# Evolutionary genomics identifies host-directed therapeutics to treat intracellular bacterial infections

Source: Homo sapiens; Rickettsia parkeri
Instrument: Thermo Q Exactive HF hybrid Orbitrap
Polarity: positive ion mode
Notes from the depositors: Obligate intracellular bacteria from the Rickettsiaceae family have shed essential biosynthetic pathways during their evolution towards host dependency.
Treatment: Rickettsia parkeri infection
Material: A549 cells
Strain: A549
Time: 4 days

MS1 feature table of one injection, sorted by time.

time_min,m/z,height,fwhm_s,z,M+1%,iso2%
7.64,1431.2172,8.2e5,5,1,107,38
7.65,1184.0761,4.3e6,5,1,90,39
7.65,846.7179,1.5e6,4,1,40,-
7.65,636.5929,1.3e6,5,-,-,-
7.65,236.1678,1.0e6,12,-,-,-
7.66,674.6086,5.0e6,5,1,50,13
7.66,1200.0710,1.9e6,5,1,89,37
7.66,780.6273,1.4e6,5,1,53,-
7.66,1195.1157,9.4e5,3,1,57,-
7.66,657.5819,2.0e6,5,1,51,-
7.66,679.5644,1.4e6,5,1,43,-
7.66,684.6501,1.2e6,5,1,49,-
7.66,1150.8155,1.1e6,5,1,63,-
7.67,614.5723,6.9e6,4,1,38,10
7.67,607.5665,4.9e6,6,1,44,7
7.67,619.5284,4.4e6,5,1,42,10
7.67,624.5931,4.2e6,6,1,41,-
7.67,826.6326,2.0e6,6,1,58,-
7.67,589.5554,1.3e6,6,1,46,-
7.67,1210.0915,1.0e6,5,1,80,-
7.68,629.5486,2.3e6,7,1,44,-
7.69,1226.0868,3.1e6,5,1,84,41
7.69,537.5361,1.7e6,53,-,-,-
7.69,367.3208,1.4e6,7,-,-,-
7.69,1242.0814,1.1e6,3,1,75,32
7.71,1252.1005,1.7e6,4,1,71,37
7.71,671.5598,7.3e6,10,1,45,11
7.71,683.5591,5.2e6,4,1,49,10
7.71,339.2894,3.3e6,9,-,-,-
7.71,1268.0964,2.6e6,4,1,89,43
7.71,661.5174,2.1e6,5,1,47,18
7.71,1294.1078,1.5e6,3,1,80,37
7.71,724.6815,1.4e6,4,1,52,-
7.71,606.5534,9.3e5,7,-,-,-
7.72,647.4593,4.6e6,5,1,47,13
7.72,668.6113,2.3e6,11,1,30,-
7.73,686.6086,1.0e6,5,-,-,-
7.74,860.6958,3.3e6,5,1,51,16
7.74,631.5664,1.5e6,11,1,45,-
7.74,687.5336,9.7e5,15,1,47,-
7.74,646.6135,2.4e6,6,1,54,-
7.74,1293.1635,2.4e6,3,1,72,-
7.74,844.7334,1.5e6,6,-,-,-
7.74,850.6282,9.6e5,4,1,65,-
7.74,1319.1720,8.2e5,8,-,-,-
7.75,838.7139,9.5e6,5,1,52,15
7.75,664.6241,6.8e6,5,1,49,-
7.75,721.7179,2.2e6,5,-,-,-
7.75,752.5654,9.6e5,143,-,-,-
7.77,706.6825,5.8e6,6,1,50,14
7.77,692.6674,1.4e6,6,-,-,-
7.77,686.5820,1.2e6,6,-,-,-
7.77,1320.1746,9.9e5,7,1,46,-
7.77,749.7500,1.1e7,6,1,53,13
7.77,580.6032,3.1e6,5,1,41,-
7.77,878.6632,3.0e6,6,1,62,26
7.77,836.6878,2.7e6,7,-,-,-
7.77,693.6888,1.9e6,6,1,51,-
7.77,722.7213,1.3e6,5,-,-,-
7.77,1296.2525,1.2e6,4,1,103,49
7.77,612.6087,1.0e6,6,1,59,-
7.77,772.6219,8.5e5,15,-,-,-
7.78,301.7908,1.1e6,4,-,-,-
7.79,1318.2340,2.8e6,5,1,72,33
7.79,264.2685,2.7e6,5,1,19,-
7.79,1482.3026,1.9e6,5,1,91,53
7.79,829.6848,1.4e6,2,-,-,-
7.79,1292.2185,1.2e6,4,-,-,-
7.80,802.6328,1.1e7,7,1,46,14
7.80,794.6870,6.3e6,6,1,54,15
7.80,855.6641,1.1e6,8,1,28,-
7.82,814.7046,9.8e6,6,-,-,-
7.82,723.7337,3.1e6,6,1,50,-
7.82,858.6932,3.0e6,11,1,52,-
7.82,636.6290,2.2e6,5,1,39,-
7.82,913.8180,1.0e6,6,1,57,-
7.82,1293.2324,9.6e5,3,1,35,-
7.82,852.6482,1.0e7,5,1,56,26
7.82,644.5958,7.3e6,5,1,43,11
7.82,652.6239,6.9e6,5,1,50,-
7.82,634.6136,3.5e6,8,1,52,-
7.82,709.7184,3.1e6,6,1,53,-
7.82,1076.7899,1.1e6,8,1,72,-
7.84,719.7392,5.4e6,6,1,56,13
7.84,733.7549,3.8e6,6,1,57,-
7.84,680.6669,1.7e6,7,-,-,-
7.85,854.7007,1.1e7,7,1,55,-
7.85,828.6856,1.0e7,7,-,-,-
7.85,606.6189,9.0e6,5,1,49,10
7.85,674.6450,8.0e6,6,1,47,11
7.85,674.6073,2.6e6,5,1,35,-
7.85,693.7234,2.0e6,5,1,64,14
7.85,654.6128,1.6e6,5,1,51,-
7.85,707.7376,1.6e6,5,1,46,-
7.85,690.6876,1.4e6,5,1,43,14
7.85,666.6875,1.3e6,55,-,-,-
7.86,880.7161,3.2e6,7,1,64,-
7.86,922.7244,2.7e6,22,1,58,19
7.86,656.6343,2.0e6,6,1,54,-
7.86,761.7498,1.2e6,5,1,60,-
7.86,1102.8052,8.7e5,8,1,81,35
7.87,884.7104,4.8e6,6,1,57,18
7.87,851.7005,3.2e6,4,-,-,-
7.87,696.6269,2.8e6,5,1,44,12
7.87,852.6882,1.8e6,11,-,-,-
7.87,775.7657,1.0e6,6,1,51,20
7.87,876.6848,8.7e5,5,1,44,-
7.90,824.6924,1.3e6,9,-,-,-
7.91,824.6156,1.1e6,6,1,50,14
7.93,804.6842,8.7e6,6,1,49,15
7.94,856.7155,8.7e6,7,1,56,10
7.94,842.7086,5.1e6,6,1,55,16
7.96,864.6903,3.0e6,5,1,61,18
7.96,859.7310,1.4e6,6,1,54,18
7.97,650.6089,3.1e6,5,1,47,-
7.97,633.5825,1.9e6,5,1,42,12
7.97,882.7310,1.8e6,8,1,55,-
7.97,655.5642,3.2e6,5,1,51,11
8.02,651.6482,1.2e6,6,-,-,-
8.03,692.6194,7.7e6,5,1,47,12
8.03,697.5749,5.0e6,5,1,50,14
8.03,814.7142,1.1e6,5,-,-,-
8.03,836.6951,1.1e6,5,1,48,-
8.03,718.6349,1.1e6,12,1,56,-
8.05,670.6115,4.1e6,5,1,51,-
8.05,922.7266,2.3e6,6,1,68,-
8.05,624.6301,1.8e6,5,1,40,10
8.05,800.6896,1.3e6,6,1,62,15
8.06,735.7345,1.9e6,6,1,53,-
8.06,808.6202,8.4e5,7,1,54,-
8.06,906.2599,8.1e5,5,1,80,79
8.07,630.6190,2.9e6,6,1,46,-
8.07,812.6538,1.8e6,8,1,47,-
8.07,706.6827,1.5e6,5,1,42,-
8.08,786.6378,4.2e6,8,-,-,-
8.08,749.7500,2.5e6,6,1,54,-
8.09,684.6272,1.8e6,5,1,51,13
8.10,662.6453,5.5e6,5,1,49,14
8.10,787.6410,2.3e6,7,-,-,-
8.10,763.7655,9.4e5,6,1,57,14
8.10,720.6983,8.2e5,5,-,-,-
8.11,644.6347,1.5e6,5,1,48,-
8.11,692.6560,1.4e6,5,1,45,-
8.11,896.7083,1.2e6,8,-,-,-
8.11,744.6508,1.1e6,5,1,53,18
8.12,826.7135,3.8e6,5,1,57,17
8.12,1028.7898,1.2e6,8,1,68,-
8.12,816.6480,1.1e6,12,1,55,14
8.13,848.6979,3.0e6,7,1,46,-
8.13,894.6923,2.5e6,11,1,53,-
8.13,1355.2578,1.8e6,4,1,46,21
8.13,739.7265,8.6e5,5,1,57,-
8.13,676.6244,8.4e5,5,-,-,-
8.14,618.6188,6.7e6,5,1,42,-
8.14,658.6115,4.8e6,6,1,47,11
8.14,737.7496,2.8e6,5,1,54,11
8.14,723.7340,2.8e6,5,1,49,12
8.14,753.7448,2.5e6,5,1,54,19
8.14,1324.2443,1.5e6,4,1,93,42
8.14,711.6997,1.3e6,5,1,51,18
8.14,902.6844,8.5e5,5,1,68,23
8.14,767.7604,3.2e6,5,1,53,19
8.14,694.6837,2.1e6,5,1,52,-
8.14,724.6933,1.4e6,6,1,46,14
8.14,646.6498,1.2e6,5,1,48,-
8.15,846.6954,1.1e7,5,1,52,-
8.15,924.7418,3.4e6,10,1,63,21
8.15,1354.2549,2.1e6,5,-,-,-
8.15,788.6515,1.2e6,10,1,44,13
8.16,721.7542,9.1e5,5,1,58,-
8.16,868.6760,8.7e5,6,1,50,-
8.17,620.6343,3.5e6,6,1,49,10
8.17,707.7389,1.2e6,6,1,56,-
8.17,920.7085,4.2e6,6,1,56,-
8.17,865.7144,3.2e6,6,1,52,17
8.17,956.7796,1.2e6,5,1,61,22
8.23,684.6272,1.0e6,5,-,-,-
8.24,923.7293,1.0e6,6,-,-,-
8.25,856.7240,5.5e6,5,1,57,19
8.25,878.7059,3.8e6,5,1,57,16
8.25,838.7122,9.3e5,5,1,53,-
8.26,1188.1076,3.5e6,5,1,85,38
8.26,583.5665,1.9e6,4,1,40,8
8.27,605.5485,6.8e6,5,1,42,9
8.28,1214.1232,1.5e6,5,1,88,34
8.28,854.6638,1.1e6,6,1,61,-
8.28,459.3544,8.4e5,58,-,-,-
8.29,631.5642,2.3e6,8,1,43,11
8.29,668.6192,1.4e6,8,-,-,-
8.31,673.5751,2.0e6,7,1,45,14
8.34,856.6790,3.7e6,6,1,56,17
8.34,878.6600,8.1e5,5,1,56,-
8.35,699.5907,3.8e6,6,1,49,12
8.36,694.6351,5.4e6,6,1,45,14
8.36,657.5803,9.9e5,6,1,48,-
8.37,725.6059,1.4e6,5,1,48,17
8.37,699.6454,3.1e6,5,-,-,-
8.37,763.7653,2.4e6,6,1,56,-
8.37,734.7137,1.0e6,5,1,49,13
8.39,852.6459,1.7e6,6,1,55,-
